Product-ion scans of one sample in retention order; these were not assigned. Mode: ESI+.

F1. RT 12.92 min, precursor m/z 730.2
85.1 1
97.1 1
123.2 1
146.8 1
146.9 1
200.1 1
255.4 2
290.2 1
295.4 1
313.6 4
392.0 1
429.6 1
473.7 4
486.8 1
497.8 12
498.8 5
511.8 1
523.0 1
533.9 3
541.0 1
567.9 1
589.5 1
668.1 3
669.1 2
670.1 1
694.1 1
730.2 100

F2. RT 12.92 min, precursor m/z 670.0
85.1 1
91.1 1
95.2 1
97.1 1
173.5 4
173.5 2
311.6 2
415.6 4
473.8 1
495.8 16
496.8 5
497.8 5
498.8 1
507.8 1
618.1 1
670.0 100

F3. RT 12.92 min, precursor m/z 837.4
95.2 6
109.0 3
109.2 8
117.9 3
123.2 6
136.9 3
144.0 4
150.8 3
173.5 48
227.4 6
229.4 6
245.2 4
267.4 11
268.4 9
291.5 12
292.5 6
311.6 7
313.6 100
314.6 46
315.6 11
358.4 5
363.5 6
365.2 5
365.6 11
468.8 11
495.8 11
506.9 12
507.9 13
508.9 22
523.9 6
582.9 5
605.1 19
606.1 17
623.1 20
624.1 15
785.3 7

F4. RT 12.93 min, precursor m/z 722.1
83.2 2
95.2 6
107.2 3
121.2 6
149.2 7
165.3 3
167.3 29
177.3 3
195.3 11
213.3 6
231.4 5
269.4 39
287.4 37
311.6 4
313.6 88
314.6 7
495.8 4
506.9 5
507.9 5
524.9 4
525.9 100
722.1 24

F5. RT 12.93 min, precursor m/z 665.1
81.2 5
83.2 3
95.2 6
109.2 4
127.2 4
137.2 20
155.2 11
173.3 9
173.5 6
229.3 22
231.4 13
311.6 39
312.6 9
313.6 60
314.6 11
410.6 5
467.8 100
468.8 32
495.8 15
496.8 4
665.1 100
665.1 4

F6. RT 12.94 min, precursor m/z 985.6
109.2 6
173.3 3
173.5 11
173.5 8
229.4 19
230.4 4
269.4 13
270.4 3
277.5 8
295.5 2
313.6 100
314.6 38
351.6 10
352.6 6
369.6 7
370.6 4
411.8 2
467.8 28
468.8 22
507.9 44
508.9 43
590.1 21
591.1 27
608.1 11
609.1 21
653.1 2
660.0 2
985.5 2

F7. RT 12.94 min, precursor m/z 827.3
91.9 2
95.2 6
109.2 17
119.2 2
155.3 9
173.3 9
173.5 7
173.5 10
227.4 2
229.4 64
230.4 14
239.5 5
245.4 3
313.6 95
314.6 30
353.6 2
391.6 3
467.8 94
468.8 60
483.4 2
495.8 4
496.8 7
497.8 5
498.8 4
539.9 2
630.1 5
631.1 2
696.1 3
759.8 2
827.4 100

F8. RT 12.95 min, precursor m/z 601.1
85.2 9
87.1 7
89.1 100
90.2 5
97.2 4
117.2 6
130.2 12
133.2 78
134.2 6
173.5 5
173.5 5
177.3 29
221.4 7
257.5 11
301.6 8
371.6 4
415.7 41
416.7 12
561.1 2
584.0 44
585.0 19
601.1 57

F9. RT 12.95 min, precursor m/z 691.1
81.2 13
89.1 10
95.2 12
125.2 20
173.5 44
184.3 13
203.3 22
227.4 9
235.4 10
259.4 81
260.4 14
284.6 11
309.5 100
310.6 21
311.6 9
313.6 10
478.9 6
482.9 7
493.8 5
493.8 61
494.8 28
496.9 7
496.9 69
497.0 33
497.9 20
498.0 17
515.0 26
515.0 21
516.0 10
516.0 8
583.5 4
691.0 5
691.1 5

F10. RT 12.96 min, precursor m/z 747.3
86.6 4
87.1 12
89.1 100
122.4 4
131.2 9
133.2 98
134.2 6
142.1 4
146.8 4
146.9 6
173.5 8
177.3 30
221.3 4
221.4 6
283.5 5
311.5 5
311.6 6
313.6 17
314.6 5
446.0 4
547.9 56
547.9 5
548.9 21
549.9 9
550.9 15
730.3 7
731.2 4
731.3 5
747.3 55

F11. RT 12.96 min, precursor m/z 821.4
95.2 6
109.2 7
149.3 6
173.5 17
227.4 6
229.4 25
237.5 6
269.4 12
277.5 9
311.6 100
312.6 32
313.6 30
314.6 8
349.5 5
351.6 11
369.6 8
465.8 42
466.8 16
467.8 2
481.8 2
495.8 7
505.5 2
505.9 38
506.9 25
509.8 4
553.8 3
567.8 4
588.1 30
589.1 24
592.1 12
593.1 6
606.1 23
607.1 20
624.1 3
682.1 3
821.3 11

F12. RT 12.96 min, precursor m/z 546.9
81.2 17
95.2 18
97.2 23
107.2 15
109.2 17
125.2 24
173.5 20
189.3 14
203.3 22
227.4 40
245.4 19
259.4 92
260.4 13
271.5 20
327.6 73
328.6 18
473.8 4
479.8 29
480.8 12
511.9 100
512.9 44
546.9 11
547.0 11

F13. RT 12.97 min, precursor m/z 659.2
85.2 7
87.1 12
89.1 100
90.2 15
95.2 7
106.9 3
109.2 11
133.2 89
134.2 19
146.8 5
146.9 5
146.9 5
158.9 4
173.5 8
177.3 29
178.3 11
226.4 14
284.6 13
311.6 28
312.6 8
313.6 7
361.7 5
361.8 4
381.8 4
459.7 44
460.7 65
461.7 9
462.8 14
463.8 4
466.9 8
485.0 4
530.5 4
552.9 4
643.1 14
651.8 4

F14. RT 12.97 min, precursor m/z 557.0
85.2 17
87.1 5
89.1 100
90.2 5
97.2 4
117.2 5
130.2 11
133.2 75
134.2 6
173.5 5
177.3 25
221.4 6
257.5 8
301.6 8
371.6 34
372.6 8
540.0 49
541.0 27
557.0 40

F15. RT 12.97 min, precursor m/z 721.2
95.2 7
97.1 3
109.2 5
119.2 7
147.2 9
165.3 22
173.5 21
184.3 5
211.3 6
227.4 5
267.4 15
285.4 57
285.5 9
286.4 9
311.6 8
313.6 100
314.6 22
481.8 4
491.8 5
495.8 2
505.9 4
506.9 2
509.9 4
523.9 73
524.9 41
566.0 3
687.1 2

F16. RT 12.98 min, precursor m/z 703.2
87.1 9
89.1 100
90.2 6
95.2 2
97.2 2
130.2 4
131.2 4
133.2 79
134.2 6
144.2 4
173.5 3
175.3 3
177.3 29
221.4 5
229.2 3
247.3 14
265.4 2
270.3 4
285.3 4
313.6 6
447.5 12
459.7 3
465.6 2
503.8 57
504.8 19
529.8 2
541.8 9
671.2 3
686.2 4
687.2 4
703.1 9
703.2 38

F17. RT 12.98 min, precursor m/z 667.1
83.2 10
95.2 3
111.2 5
157.2 10
158.2 3
173.5 5
175.3 15
176.3 5
213.3 43
214.3 19
231.4 54
232.4 25
233.4 3
313.6 58
314.6 71
315.6 9
469.8 29
470.8 100
471.8 17

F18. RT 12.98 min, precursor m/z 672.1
81.2 4
85.1 4
89.1 10
91.1 3
95.2 3
97.1 3
109.2 4
127.2 2
133.2 7
168.3 3
168.3 4
173.5 17
177.3 4
185.2 3
197.3 4
216.1 2
255.5 5
313.6 10
314.6 9
356.8 2
415.6 24
416.6 23
417.6 6
459.7 7
486.8 2
497.8 31
498.8 100
498.8 3
499.8 20
510.9 5

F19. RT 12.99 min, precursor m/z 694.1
85.1 2
93.2 2
95.2 3
109.2 2
139.2 3
146.8 1
146.8 2
146.9 2
149.2 2
173.5 2
184.3 4
213.3 3
219.3 8
231.4 4
258.4 5
259.4 3
261.3 1
313.6 25
314.6 5
415.7 2
437.6 8
455.6 9
469.8 5
470.8 2
496.8 4
496.9 5
497.8 2
497.9 4
515.8 2
531.9 3
551.9 1
583.0 1
658.1 2
694.1 100
694.2 3
694.3 3

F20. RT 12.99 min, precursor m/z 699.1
95.2 1
173.5 5
224.3 7
311.6 1
313.6 2
442.6 6
443.6 1
466.8 1
497.8 16
498.8 6
523.0 1
536.9 1
537.9 1
699.0 1
699.0 1
699.1 1
699.1 100
699.4 1

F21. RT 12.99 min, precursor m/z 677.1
81.2 4
95.2 5
109.2 5
121.2 10
139.2 7
156.3 5
166.3 8
173.5 15
184.3 82
185.3 8
216.4 9
258.4 20
266.5 11
284.6 14
313.6 57
314.6 11
464.9 7
479.8 6
480.8 4
482.9 67
483.9 24
496.9 100
497.9 38
501.0 35
502.0 13
514.9 4
515.9 2
659.1 4
677.1 2
677.2 2

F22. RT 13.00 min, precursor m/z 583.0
76.9 3
81.2 12
95.2 12
97.2 19
109.2 12
125.2 27
146.8 4
146.8 6
146.9 3
171.3 13
189.3 11
203.3 29
227.4 21
259.4 76
260.4 15
282.6 22
309.5 14
345.6 15
363.6 64
364.6 21
400.1 3
474.5 3
493.8 11
494.8 5
515.8 7
529.9 14
530.9 4
538.1 14
539.1 4
547.9 100
548.9 44
565.9 10
582.9 38

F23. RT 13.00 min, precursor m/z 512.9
71.2 15
85.2 13
89.1 100
90.2 4
117.2 6
130.2 10
133.2 79
134.2 5
177.3 24
183.3 5
221.4 5
257.5 11
283.5 6
301.6 6
327.5 55
328.5 9
495.9 56
496.9 25
512.9 27

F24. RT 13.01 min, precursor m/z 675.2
81.2 15
85.1 10
89.1 11
95.2 16
97.2 7
109.2 11
113.1 11
131.2 7
133.2 7
138.2 8
166.2 12
173.2 12
173.5 58
266.5 17
267.6 7
277.5 8
284.6 100
285.6 19
313.6 21
327.6 8
456.8 8
467.8 8
474.8 41
475.8 14
478.8 7
478.8 7
481.0 51
482.0 16
485.0 25
486.0 8
499.0 31
500.0 10
500.8 7
657.2 7
675.1 40
675.2 79

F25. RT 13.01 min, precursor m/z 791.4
87.1 9
88.0 3
88.0 4
89.1 73
130.2 7
131.2 7
133.2 100
146.8 3
146.9 4
168.2 3
173.5 8
175.3 7
177.3 34
221.4 9
265.4 7
309.5 6
311.6 7
313.6 29
314.6 12
317.5 5
353.6 8
431.7 9
432.7 10
465.7 4
497.8 22
503.8 6
535.8 8
547.9 4
577.5 4
591.9 85
593.0 32
594.0 7
595.0 8
756.2 3
791.2 4
791.4 92

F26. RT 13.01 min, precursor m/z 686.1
85.1 1
95.2 1
173.5 6
211.3 1
313.6 2
429.6 5
497.8 17
498.8 5
499.8 1
523.9 1
686.1 100

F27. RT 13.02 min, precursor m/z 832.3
92.5 1
92.5 2
92.6 1
92.6 2
173.5 7
237.3 2
287.4 1
311.6 6
313.6 8
314.6 2
347.4 2
355.4 1
405.5 2
413.6 3
471.8 1
472.8 1
473.8 3
497.8 6
498.8 1
575.8 7
576.8 2
586.0 1
594.5 1
600.0 1
604.1 1
618.1 3
635.1 2
636.1 4
660.0 18
661.0 11
670.1 4
671.1 3
794.3 1
795.3 2
796.3 1
832.3 100

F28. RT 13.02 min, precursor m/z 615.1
87.1 7
89.1 100
90.2 15
109.2 3
130.2 2
133.2 83
134.2 14
135.2 2
146.9 2
173.5 4
173.5 3
177.3 25
178.3 10
221.4 4
222.4 4
283.5 2
371.6 3
415.7 42
416.7 64
417.7 13
599.1 6

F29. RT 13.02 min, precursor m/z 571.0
87.1 4
89.1 90
90.2 4
130.2 10
133.2 80
134.2 6
173.5 6
177.3 26
178.3 2
209.4 3
221.4 5
283.5 6
327.5 6
371.6 100
372.6 24
554.0 7
555.0 4
571.0 27

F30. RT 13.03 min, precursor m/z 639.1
83.2 9
95.2 3
109.2 2
111.2 6
129.2 9
203.3 30
204.3 3
239.5 6
313.6 100
314.6 19
331.6 3
441.8 71
442.8 21

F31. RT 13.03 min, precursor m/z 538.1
104.2 2
184.3 3
281.6 32
282.6 100
283.6 23
299.6 34
300.6 9
537.9 7
537.9 3
538.1 30

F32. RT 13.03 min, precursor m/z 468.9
71.2 16
73.1 4
85.2 15
89.1 100
90.2 4
130.2 10
133.2 63
134.2 3
173.5 5
177.3 23
195.3 4
239.4 7
257.5 11
283.5 69
284.5 8
301.6 4
363.7 2
407.7 2
451.8 83
452.8 23
468.9 12

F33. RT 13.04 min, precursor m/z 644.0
85.1 1
89.1 3
91.1 1
97.1 1
133.2 3
173.5 3
313.6 2
387.5 6
388.6 1
459.7 2
497.8 15
498.8 4
643.9 1
644.0 100

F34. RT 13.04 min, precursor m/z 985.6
109.2 6
135.3 3
149.3 3
155.3 4
173.5 3
229.4 29
230.4 5
239.5 3
269.4 9
277.5 9
278.5 3
313.6 100
314.6 42
351.6 9
352.6 5
369.6 5
467.8 46
468.8 37
507.9 34
508.9 31
590.1 18
591.1 22
608.1 12
609.1 19
613.0 3
660.0 6
753.3 2
918.4 3

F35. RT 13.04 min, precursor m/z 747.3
87.1 14
89.1 100
130.2 9
131.2 5
133.2 95
134.2 6
173.5 4
173.5 10
175.3 4
177.3 33
221.4 6
225.3 6
283.5 5
309.5 4
311.6 14
313.6 5
459.7 2
503.8 3
517.9 7
518.9 5
535.9 3
536.9 2
547.9 69
548.9 22
549.9 4
550.9 4
747.3 52

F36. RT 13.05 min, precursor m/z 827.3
95.2 3
97.1 2
109.2 14
145.2 2
155.3 7
173.3 6
173.5 5
173.5 7
229.4 70
230.4 13
239.5 3
313.6 92
314.6 31
467.8 100
468.8 2
468.8 59
495.8 2
496.8 3
497.8 3
572.9 2
827.4 62

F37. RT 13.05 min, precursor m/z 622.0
81.2 4
83.2 12
85.2 2
93.2 2
95.2 7
109.2 4
111.2 6
123.2 3
129.2 9
135.3 2
203.3 28
239.5 6
257.5 2
313.6 100
314.6 22
331.6 2
441.8 54
442.8 19
622.0 2
622.0 7

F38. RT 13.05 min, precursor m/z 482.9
89.1 60
90.2 2
130.2 5
133.2 50
134.2 3
177.3 17
195.3 4
239.4 4
283.5 100
284.5 14
465.8 7
466.8 2
482.9 6

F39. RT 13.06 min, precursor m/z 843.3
95.2 2
111.2 3
139.2 3
157.2 5
173.5 2
175.3 3
189.3 9
213.3 5
239.5 2
245.4 43
246.4 8
313.6 100
314.6 36
483.8 56
484.9 36
502.9 2
843.4 16

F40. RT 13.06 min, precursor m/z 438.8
71.2 2
89.1 49
133.2 43
149.2 3
151.2 4
177.3 7
195.3 4
239.4 100
240.4 8
421.8 7
438.9 4

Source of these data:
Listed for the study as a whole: Synechococcus, environmental samples
Acquired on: Orbitrap ID-X
Study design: Interlaboratory comparison of LC-MS analysis of marine dissolved organic matter and algal extracts. Samples include algal extracts (A), a mixture (M), and dilutions/mixtures thereof, with blanks and QC mixes measured in triplicate in positive mode.
Extract: PPL solid-phase extraction
Material: algal extract
Method: Orbitrap ID-X, positive mode, MS2
Project: DOM Interlab-LCMS 2021 - lab13
Repository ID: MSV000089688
